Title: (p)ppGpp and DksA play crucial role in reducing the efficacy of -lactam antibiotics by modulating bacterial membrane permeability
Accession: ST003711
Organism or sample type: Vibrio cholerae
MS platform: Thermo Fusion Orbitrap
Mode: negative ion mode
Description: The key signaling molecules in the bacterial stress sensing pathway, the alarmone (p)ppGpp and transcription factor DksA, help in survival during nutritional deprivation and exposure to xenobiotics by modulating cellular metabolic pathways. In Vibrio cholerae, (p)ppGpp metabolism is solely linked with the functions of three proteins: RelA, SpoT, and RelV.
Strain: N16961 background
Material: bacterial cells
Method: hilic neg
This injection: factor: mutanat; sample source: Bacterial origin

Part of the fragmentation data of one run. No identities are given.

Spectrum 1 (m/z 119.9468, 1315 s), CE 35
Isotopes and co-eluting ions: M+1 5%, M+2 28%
59.014: 100, 60.017: 7

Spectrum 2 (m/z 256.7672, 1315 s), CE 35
59.014: 100, 108.902: 96, 51.939: 13, 73.979: 12

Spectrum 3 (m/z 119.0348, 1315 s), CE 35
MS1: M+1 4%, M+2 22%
59.014: 100

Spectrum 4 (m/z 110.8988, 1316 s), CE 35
75.865: 100, 102.685: 90, 97.764: 87, 59.897: 84, 61.965: 80

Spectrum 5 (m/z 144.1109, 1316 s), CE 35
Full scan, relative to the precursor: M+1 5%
61.988: 100, 144.111: 81, 92.930: 46, 132.838: 44, 94.052: 44, 83.935: 41, 62.044: 39, 65.923: 38

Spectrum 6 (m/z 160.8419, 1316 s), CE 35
160.842: 100, 59.013: 65, 65.937: 35, 56.053: 35, 56.070: 34

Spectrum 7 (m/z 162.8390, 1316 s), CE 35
61.988: 100, 162.839: 36, 108.898: 14, 66.948: 14

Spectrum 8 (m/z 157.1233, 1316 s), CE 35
59.014: 100

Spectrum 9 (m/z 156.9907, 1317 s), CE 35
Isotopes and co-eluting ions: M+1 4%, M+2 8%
59.014: 100

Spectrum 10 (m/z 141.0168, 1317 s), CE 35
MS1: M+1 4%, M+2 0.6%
59.014: 100

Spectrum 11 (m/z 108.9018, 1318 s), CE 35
67.824: 100, 91.416: 100, 96.199: 97, 86.690: 95, 68.197: 91, 99.267: 91, 65.332: 90, 68.875: 90, 90.916: 80

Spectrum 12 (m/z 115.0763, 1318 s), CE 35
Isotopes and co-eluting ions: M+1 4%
115.076: 100, 104.995: 65, 84.068: 61, 71.935: 49, 63.047: 48, 111.012: 47, 89.056: 42

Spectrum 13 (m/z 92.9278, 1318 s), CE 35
59.013: 100, 65.014: 90, 58.312: 38, 52.381: 36, 55.372: 33, 74.756: 33, 83.987: 33, 61.278: 31

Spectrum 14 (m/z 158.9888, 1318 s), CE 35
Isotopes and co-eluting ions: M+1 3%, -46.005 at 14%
59.014: 100, 61.018: 4, 60.017: 3

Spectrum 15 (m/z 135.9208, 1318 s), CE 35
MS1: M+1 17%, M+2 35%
61.988: 100, 73.890: 16, 65.998: 16, 58.087: 14, 67.017: 13

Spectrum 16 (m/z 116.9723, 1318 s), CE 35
59.013: 100, 99.925: 96, 75.008: 38, 65.996: 35, 74.898: 35, 73.029: 31, 57.928: 28, 111.998: 26

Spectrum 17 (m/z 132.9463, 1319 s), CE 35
59.013: 100, 102.079: 22, 113.124: 20, 65.014: 20

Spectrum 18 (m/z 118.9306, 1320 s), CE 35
59.014: 100

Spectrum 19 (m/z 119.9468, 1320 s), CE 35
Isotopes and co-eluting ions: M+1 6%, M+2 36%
59.014: 100, 60.017: 7

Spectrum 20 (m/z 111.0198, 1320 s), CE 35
111.020: 100, 57.827: 55, 78.545: 53, 106.689: 52, 58.282: 52, 105.201: 52, 72.521: 51, 85.558: 49, 73.340: 48, 78.026: 47, 52.744: 46, 57.025: 45

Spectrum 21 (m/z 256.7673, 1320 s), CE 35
108.902: 100, 59.013: 51, 108.894: 13, 150.007: 12, 198.232: 12, 50.905: 12, 243.128: 12, 253.141: 11, 110.032: 11, 116.053: 11, 99.887: 11, 107.892: 10

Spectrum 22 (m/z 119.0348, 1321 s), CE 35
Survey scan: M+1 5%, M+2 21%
59.014: 100

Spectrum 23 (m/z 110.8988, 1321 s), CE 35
54.891: 100, 61.963: 98, 78.979: 96

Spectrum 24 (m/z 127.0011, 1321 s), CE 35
59.014: 100, 75.568: 9, 56.349: 9, 106.648: 9, 68.595: 9, 84.904: 8, 71.463: 8, 66.542: 8, 68.990: 7

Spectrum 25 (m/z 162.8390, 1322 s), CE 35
61.988: 100, 162.839: 36, 79.889: 16, 135.150: 14

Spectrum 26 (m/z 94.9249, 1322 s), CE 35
76.970: 100, 92.862: 21, 90.859: 20, 79.165: 20, 76.453: 19, 79.777: 18

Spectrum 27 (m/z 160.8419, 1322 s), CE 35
160.841: 100, 59.013: 89, 50.251: 49, 62.611: 48, 78.261: 47, 61.476: 45, 80.817: 44, 115.763: 43, 114.082: 43, 119.428: 42, 158.356: 42, 68.131: 42, 159.244: 42, 58.127: 40, 110.536: 40, 54.675: 38

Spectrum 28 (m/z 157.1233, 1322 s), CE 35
59.014: 100

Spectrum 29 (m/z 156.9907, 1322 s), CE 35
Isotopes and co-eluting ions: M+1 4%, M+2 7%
59.014: 100

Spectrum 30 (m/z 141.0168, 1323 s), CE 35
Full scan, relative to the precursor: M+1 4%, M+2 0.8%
59.014: 100
